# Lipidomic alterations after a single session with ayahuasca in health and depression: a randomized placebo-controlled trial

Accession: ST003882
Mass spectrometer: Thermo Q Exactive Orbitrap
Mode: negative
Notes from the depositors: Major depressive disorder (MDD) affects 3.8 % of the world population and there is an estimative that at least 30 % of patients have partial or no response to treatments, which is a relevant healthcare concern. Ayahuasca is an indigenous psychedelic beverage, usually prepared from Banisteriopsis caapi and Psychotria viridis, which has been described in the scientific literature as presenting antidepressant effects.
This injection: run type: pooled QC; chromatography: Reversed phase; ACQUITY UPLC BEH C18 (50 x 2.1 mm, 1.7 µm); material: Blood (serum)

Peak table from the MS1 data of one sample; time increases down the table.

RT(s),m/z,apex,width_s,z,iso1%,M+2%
601,168.0301,1.4e5,12,-,-,-
601,137.0245,1.0e5,8,-,-,-
601,465.0381,1.0e5,5,-,-,-
602,644.5579,4.4e5,9,-,-,-
602,229.1078,1.2e5,4,-,-,-
603,375.2027,1.2e5,7,-,-,-
603,487.2905,1.2e5,7,-,-,-
603,315.1812,1.1e5,10,-,-,-
603,239.1288,1.9e5,58,-,-,-
603,248.0800,1.5e5,30,-,-,-
604,389.1817,1.5e5,9,-,-,-
604,407.2652,1.2e5,25,-,-,-
604,333.1551,1.1e5,7,-,-,-
604,127.0765,1.0e5,12,-,-,-
604,271.1917,9.6e4,6,-,-,-
605,216.0044,1.3e5,3,-,-,-
605,301.0105,1.1e5,4,-,-,-
605,621.5822,2.4e5,19,-,-,-
605,371.2077,1.7e5,5,-,-,-
605,475.2541,1.2e5,4,-,-,-
606,228.0453,2.8e5,22,-,-,-
606,253.2173,2.1e5,43,-,-,-
606,283.1915,2.0e5,14,-,-,-
606,465.5717,9.6e4,6,-,-,-
607,176.9810,1.9e5,25,-,-,-
607,199.1339,2.0e5,31,-,-,-
607,270.2523,1.9e5,15,-,-,-
607,586.3321,1.7e5,7,-,-,-
607,341.1965,1.6e5,6,-,-,-
608,375.1660,1.9e5,8,-,-,-
608,531.2843,1.8e5,13,-,-,-
608,641.2623,1.8e5,5,-,-,-
608,301.1656,1.7e5,20,-,-,-
609,389.0766,3.6e5,43,-,-,-
609,767.2863,2.1e5,17,-,-,-
609,644.3566,1.7e5,12,-,-,-
609,113.0609,1.6e5,3,-,-,-
609,853.5900,1.5e5,17,-,-,-
609,325.2386,1.3e5,11,-,-,-
610,447.3335,4.3e5,19,-,-,-
610,561.3261,3.1e5,17,-,-,-
610,257.1031,2.0e5,28,-,-,-
610,769.3160,1.9e5,7,-,-,-
610,371.1707,1.8e5,12,-,-,-
610,289.1294,1.6e5,17,-,-,-
610,127.0400,1.6e5,52,-,-,-
610,241.1445,2.3e5,11,-,-,-
610,407.2821,1.9e5,23,-,-,-
610,363.0424,1.7e5,5,-,-,-
610,245.1029,1.7e5,9,-,-,-
610,762.5997,1.7e5,10,-,-,-
611,359.2075,1.6e5,6,-,-,-
611,243.1601,1.4e5,9,-,-,-
612,347.1712,1.6e5,8,-,-,-
612,361.1870,1.5e5,22,-,-,-
612,403.1969,1.3e5,7,-,-,-
613,368.3616,2.7e5,19,-,-,-
613,630.3413,2.1e5,12,-,-,-
613,486.3099,1.9e5,27,-,-,-
613,269.0131,1.7e5,6,-,-,-
613,423.4209,4.1e5,26,-,-,-
613,141.0226,3.0e5,33,-,-,-
613,259.1187,1.9e5,9,-,-,-
613,375.2026,1.8e5,8,-,-,-
614,510.3552,3.3e5,24,-,-,-
614,562.2889,1.9e5,16,-,-,-
614,141.0613,1.6e5,29,-,-,-
614,354.0137,1.2e5,6,-,-,-
615,141.0107,3.2e5,6,-,-,-
615,287.0447,2.7e5,27,-,-,-
615,665.6094,1.9e5,10,-,-,-
615,378.0587,1.7e5,13,-,-,-
615,448.3350,1.7e5,12,-,-,-
615,423.2604,1.5e5,12,-,-,-
615,431.2284,2.2e5,10,-,-,-
615,377.0037,2.1e5,14,-,-,-
615,407.1875,2.0e5,6,-,-,-
616,445.2581,2.1e5,19,-,-,-
616,201.0305,1.5e5,14,-,-,-
617,213.0256,3.5e5,97,-,-,-
617,635.3239,2.0e5,7,-,-,-
617,194.9886,1.7e5,6,-,-,-
617,537.3811,2.7e5,4,-,-,-
617,327.1449,1.7e5,4,-,-,-
618,300.0810,2.6e5,14,-,-,-
618,203.0295,2.5e5,9,-,-,-
618,271.2280,2.2e5,19,-,-,-
619,319.0338,3.0e5,20,-,-,-
619,187.0977,1.8e5,5,-,-,-
619,327.2539,1.7e5,5,-,-,-
620,507.4781,3.3e5,24,-,-,-
620,563.2799,2.6e5,13,-,-,-
620,290.8835,2.5e5,15,-,-,-
620,257.1396,2.5e5,22,-,-,-
620,234.9757,2.2e5,8,-,-,-
620,311.2957,2.1e5,7,-,-,-
620,503.2866,2.1e5,6,-,-,-
620,346.8785,1.8e5,14,-,-,-
620,445.2433,1.6e5,11,-,-,-
620,243.1238,3.2e5,19,-,-,-
620,183.0330,2.8e5,30,-,-,-
620,415.8871,2.4e5,16,-,-,-
620,387.2027,2.1e5,19,-,-,-
620,113.0608,2.0e5,4,-,-,-
620,465.5722,1.7e5,5,-,-,-
621,294.8884,4.1e5,32,-,-,-
621,490.8191,2.6e5,9,-,-,-
621,209.9691,2.4e5,6,-,-,-
621,245.1032,2.3e5,5,-,-,-
621,173.0455,2.3e5,18,-,-,-
621,224.0234,2.2e5,4,-,-,-
621,317.1969,2.1e5,19,-,-,-
621,667.3174,2.0e5,7,-,-,-
621,392.8932,1.6e5,4,-,-,-
622,156.9441,3.7e5,37,-,-,-
622,437.2764,2.7e5,24,-,-,-
622,364.8892,2.6e5,22,-,-,-
622,922.5794,2.6e5,14,-,-,-
622,371.2076,2.2e5,9,-,-,-
623,389.1817,2.5e5,4,-,-,-
623,689.3085,2.1e5,11,-,-,-
623,257.0520,2.0e5,12,-,-,-
623,478.9854,3.5e5,16,-,-,-
623,973.7841,3.4e5,6,1,65,-
623,316.9245,3.2e5,14,-,-,-
623,491.2456,3.1e5,18,-,-,-
623,724.2873,2.6e5,7,-,-,-
623,604.2535,2.4e5,6,-,-,-
623,538.3060,2.3e5,21,-,-,-
623,717.3376,2.2e5,6,-,-,-
623,229.1079,2.1e5,6,-,-,-
623,403.1969,2.1e5,6,-,-,-
623,217.0880,2.0e5,7,-,-,-
624,116.9208,2.8e5,6,-,-,-
624,331.1399,2.8e5,15,-,-,-
624,547.2613,2.8e5,21,-,-,-
624,218.9631,2.3e5,6,-,-,-
624,268.9015,2.0e5,32,-,-,-
624,283.1917,1.9e5,7,-,-,-
625,174.9924,3.1e5,18,-,-,-
625,156.0013,3.0e5,18,-,-,-
625,468.8365,2.6e5,11,-,-,-
625,357.1919,2.4e5,18,-,-,-
625,323.2205,2.3e5,5,-,-,-
625,597.2175,2.3e5,8,-,-,-
625,390.8431,2.2e5,8,-,-,-
625,151.0401,2.0e5,6,-,-,-
625,630.3418,3.6e5,8,-,-,-
625,661.6139,2.7e5,9,-,-,-
625,350.9479,2.6e5,7,-,-,-
625,767.2863,2.5e5,9,-,-,-
625,369.3008,2.5e5,8,-,-,-
625,449.0982,2.4e5,24,-,-,-
625,469.0294,2.1e5,6,-,-,-
625,457.9988,2.0e5,11,-,-,-
626,803.2620,4.3e5,16,-,-,-
626,380.0327,3.6e5,46,-,-,-
626,944.8075,3.4e5,3,-,-,-
626,353.9293,3.3e5,17,-,-,-
626,338.9136,3.2e5,38,-,-,-
626,318.0366,3.0e5,8,-,-,-
626,127.9965,2.6e5,6,-,-,-
626,407.2655,2.1e5,11,-,-,-
627,802.2651,3.1e5,14,-,-,-
627,765.3405,2.9e5,21,-,-,-
627,252.9788,2.6e5,6,-,-,-
627,373.0105,2.6e5,16,-,-,-
627,413.8952,2.0e5,8,-,-,-
627,537.0156,1.9e5,8,-,-,-
627,659.3708,4.4e5,18,-,-,-
627,643.3553,4.2e5,33,-,-,-
627,355.0108,3.7e5,55,-,-,-
627,376.8914,3.6e5,23,-,-,-
627,275.0263,3.4e5,18,-,-,-
627,567.3779,3.0e5,16,-,-,-
627,819.3123,3.0e5,14,-,-,-
627,228.0454,2.9e5,13,-,-,-
627,101.0608,2.8e5,4,-,-,-
627,300.2626,2.7e5,6,-,-,-
627,766.3424,2.5e5,13,-,-,-
627,382.9152,2.1e5,16,-,-,-
628,635.3244,4.0e5,11,-,-,-
628,598.3513,3.9e5,14,-,-,-
628,442.9799,3.6e5,33,-,-,-
628,435.8609,3.6e5,21,-,-,-
628,544.2312,3.0e5,17,-,-,-
628,534.8211,2.8e5,11,-,-,-
628,299.1497,2.4e5,36,-,-,-
628,178.9430,2.4e5,8,-,-,-
628,259.1553,2.3e5,6,-,-,-
629,676.2929,4.3e5,28,-,-,-
629,396.9827,4.1e5,22,-,-,-
629,328.8847,3.1e5,46,-,-,-
629,695.6302,2.9e5,6,-,-,-
629,330.9472,2.8e5,22,-,-,-
629,770.3151,2.6e5,6,-,-,-
629,354.9254,2.0e5,10,-,-,-
630,661.5261,4.4e5,23,-,-,-
630,675.3470,2.4e5,10,-,-,-
630,234.9758,2.4e5,6,-,-,-
630,209.9690,2.1e5,5,-,-,-
630,561.3270,1.7e5,8,-,-,-
630,304.9642,3.1e5,20,-,-,-
630,257.1396,3.0e5,8,-,-,-
630,711.3426,2.9e5,17,-,-,-
630,325.3112,2.9e5,13,-,-,-
630,257.0519,2.8e5,6,-,-,-
630,437.0254,2.6e5,21,-,-,-
630,239.1287,2.5e5,6,-,-,-
631,255.9490,4.3e5,33,-,-,-
631,312.8990,3.7e5,40,-,-,-
631,733.5658,3.5e5,17,-,-,-
631,550.8399,3.4e5,30,-,-,-
631,334.9386,3.3e5,17,-,-,-
631,557.3001,3.3e5,13,-,-,-
631,538.3060,2.8e5,6,-,-,-
631,464.0159,2.4e5,5,-,-,-
631,418.9548,2.4e5,26,-,-,-
631,468.8369,2.3e5,9,-,-,-
631,461.2401,2.2e5,9,-,-,-
631,124.8492,2.0e5,11,-,-,-
632,768.3156,3.9e5,18,1,76,-
632,585.3315,3.8e5,23,-,-,-
632,401.2182,2.9e5,20,-,-,-
632,465.0398,2.2e5,30,-,-,-
632,378.9856,2.2e5,4,-,-,-
632,209.9341,2.1e5,20,-,-,-
632,290.8835,4.5e5,25,-,-,-
632,592.5754,4.0e5,15,-,-,-
632,375.8944,4.0e5,33,-,-,-
632,684.5968,3.7e5,55,-,-,-
632,271.1189,3.1e5,7,-,-,-
632,314.8734,3.1e5,30,-,-,-
632,487.2898,3.1e5,23,-,-,-
632,693.2464,2.9e5,6,-,-,-
632,598.9386,2.8e5,12,-,-,-
632,216.9176,2.7e5,78,-,-,-
632,323.2204,2.7e5,11,-,-,-
632,456.9344,2.5e5,4,-,-,-
632,216.0044,2.5e5,22,-,-,-
632,174.9925,2.4e5,6,-,-,-
632,124.8474,2.2e5,13,-,-,-
632,374.8835,2.1e5,6,-,-,-
633,412.9504,4.2e5,49,-,-,-
633,196.9943,3.9e5,50,-,-,-
633,314.9157,3.9e5,38,-,-,-
633,661.3473,3.8e5,19,-,-,-
633,621.2076,3.7e5,29,-,-,-
633,375.2937,3.5e5,33,-,-,-
633,500.9164,3.1e5,8,-,-,-
633,713.3011,3.1e5,8,-,-,-
633,454.2915,2.6e5,6,-,-,-
633,254.9067,2.2e5,8,-,-,-
634,291.0077,4.3e5,39,-,-,-
634,408.8699,4.2e5,42,-,-,-
634,663.6292,3.2e5,15,-,-,-
634,287.9116,2.5e5,10,-,-,-
634,235.9537,2.4e5,8,-,-,-
634,135.0452,2.2e5,8,-,-,-
635,621.4735,3.6e5,14,-,-,-
635,563.2768,3.1e5,8,-,-,-
635,314.9805,3.0e5,40,-,-,-
635,561.4526,3.0e5,11,-,-,-
635,156.0013,2.9e5,19,-,-,-
635,459.2605,2.4e5,5,-,-,-
635,397.9311,2.3e5,6,-,-,-
635,437.2763,2.2e5,12,-,-,-
635,674.3495,4.4e5,24,-,-,-
635,336.9519,3.6e5,45,-,-,-
635,445.2575,3.5e5,29,-,-,-
635,332.8839,3.0e5,35,-,-,-
635,707.6558,2.5e5,7,-,-,-
636,572.8229,3.1e5,15,-,-,-
636,224.0233,2.6e5,6,-,-,-
636,144.1110,2.6e5,4,-,-,-
636,401.9995,2.4e5,5,-,-,-
636,275.9713,2.4e5,16,-,-,-
637,372.8863,3.9e5,47,-,-,-
637,334.9928,3.5e5,35,-,-,-
637,285.0262,3.4e5,54,-,-,-
637,686.5690,3.3e5,26,-,-,-
637,495.3365,2.8e5,6,-,-,-
637,303.1815,2.4e5,6,-,-,-
637,350.8501,4.0e5,40,-,-,-
637,329.1607,3.3e5,30,-,-,-
637,318.0368,3.2e5,15,-,-,-
637,416.9417,2.8e5,27,-,-,-
638,428.9153,4.4e5,35,-,-,-
638,256.9460,4.2e5,40,-,-,-
638,284.0304,3.9e5,54,-,-,-
638,472.9171,3.3e5,40,-,-,-
638,510.9184,3.2e5,21,-,-,-
638,234.9758,3.0e5,33,-,-,-
638,331.1763,2.7e5,8,-,-,-
638,304.9644,2.6e5,8,-,-,-
638,316.9245,2.6e5,16,-,-,-
638,604.2537,1.9e5,5,-,-,-
638,551.3434,1.8e5,11,-,-,-
639,688.3110,4.5e5,29,-,-,-
639,556.8569,4.1e5,30,-,-,-
639,545.4575,3.6e5,4,-,-,-
639,430.8361,2.8e5,11,-,-,-
639,405.2671,2.6e5,12,-,-,-
639,315.9274,4.2e5,41,-,-,-
639,483.0016,3.3e5,25,-,-,-
639,612.3670,3.0e5,13,-,-,-
639,227.1290,2.3e5,9,-,-,-
640,725.2843,4.4e5,18,-,-,-
640,711.3038,4.1e5,26,-,-,-
640,769.3670,3.7e5,8,-,-,-
640,567.3780,3.5e5,15,-,-,-
640,328.9590,3.4e5,47,-,-,-
640,549.5254,3.4e5,34,-,-,-
640,113.0608,3.2e5,6,-,-,-
640,552.3651,3.2e5,8,-,-,-
640,456.9351,3.2e5,7,-,-,-
640,709.3454,3.1e5,8,-,-,-
640,183.0330,3.1e5,22,-,-,-
640,259.1186,2.9e5,10,-,-,-
640,116.9209,2.7e5,14,-,-,-
640,635.6314,2.6e5,11,-,-,-
640,803.2648,1.9e5,6,-,-,-
641,396.8766,4.2e5,27,-,-,-
641,761.7023,3.3e5,6,-,-,-
641,750.3040,3.1e5,20,-,-,-
641,141.0613,2.4e5,26,-,-,-
641,204.0000,2.4e5,8,-,-,-
641,378.9850,2.2e5,4,-,-,-
641,371.2078,2.2e5,6,-,-,-
641,418.9548,2.1e5,4,-,-,-
641,657.3174,1.9e5,6,-,-,-
641,621.0018,1.9e5,5,-,-,-
642,140.9722,2.4e5,59,-,-,-
642,762.5081,3.4e5,6,-,-,-
642,703.6612,2.7e5,4,-,-,-
642,301.0777,2.7e5,14,-,-,-
642,285.2074,2.6e5,9,-,-,-
643,551.3628,4.6e5,29,-,-,-
643,667.3164,4.4e5,15,-,-,-
643,466.4712,3.6e5,9,-,-,-
643,639.2645,3.2e5,21,-,-,-
643,259.1553,3.0e5,10,-,-,-
643,125.0431,2.9e5,9,-,-,-
643,625.5050,2.6e5,5,-,-,-
643,195.9330,2.4e5,6,-,-,-
643,459.2600,1.6e5,4,-,-,-
644,487.2906,3.5e5,7,-,-,-
644,209.0043,3.2e5,35,-,-,-
644,500.9164,2.3e5,4,-,-,-
644,151.0400,2.2e5,4,-,-,-
644,516.9353,4.3e5,29,-,-,-
644,365.0319,3.8e5,47,-,-,-
644,478.9857,3.4e5,8,-,-,-
644,397.9310,3.3e5,10,-,-,-
644,510.9180,2.9e5,4,-,-,-
644,174.9924,2.6e5,13,-,-,-
645,334.9385,3.1e5,25,-,-,-
645,491.2466,2.8e5,11,-,-,-
645,217.0881,2.7e5,45,-,-,-
646,203.9826,3.7e5,67,-,-,-
646,300.2626,3.6e5,15,-,-,-
646,457.9990,3.3e5,56,-,-,-
646,819.5953,3.0e5,29,-,-,-
646,763.6003,2.6e5,3,-,-,-
647,705.6758,4.4e5,16,1,55,-
647,873.3037,4.1e5,20,-,-,-
647,874.3041,3.9e5,16,-,-,-
647,749.7031,3.3e5,8,-,-,-
647,275.0263,2.7e5,13,-,-,-
647,203.0298,2.4e5,14,-,-,-
647,287.0446,2.3e5,11,-,-,-
647,416.9759,4.3e5,54,-,-,-
647,172.1424,2.9e5,6,-,-,-
648,141.0110,4.6e5,12,-,-,-
648,496.8904,3.6e5,40,-,-,-
648,410.4085,2.5e5,11,-,-,-
648,512.8557,2.3e5,6,-,-,-
648,402.9985,2.1e5,3,-,-,-
649,478.9339,4.6e5,42,-,-,-
649,159.9755,4.4e5,48,-,-,-
649,875.3014,2.8e5,19,-,-,-
649,361.2235,2.7e5,3,-,-,-
649,531.2844,3.8e5,38,-,-,-
649,543.3198,2.5e5,5,-,-,-
649,225.1131,2.2e5,3,-,-,-
649,209.9689,2.2e5,12,-,-,-
650,141.0226,4.3e5,39,-,-,-
650,252.9787,2.9e5,20,-,-,-
650,440.9495,2.9e5,25,-,-,-
650,380.0328,2.4e5,13,-,-,-
650,403.2336,2.3e5,13,-,-,-
650,313.2385,2.1e5,3,-,-,-
651,651.2466,2.6e5,21,-,-,-
651,433.2084,2.5e5,4,-,-,-
651,354.9257,2.5e5,6,-,-,-
651,572.8767,2.3e5,6,-,-,-
651,418.9546,2.0e5,3,-,-,-
651,360.0171,1.9e5,8,-,-,-
651,745.7079,3.7e5,9,-,-,-
651,297.0081,3.4e5,54,-,-,-
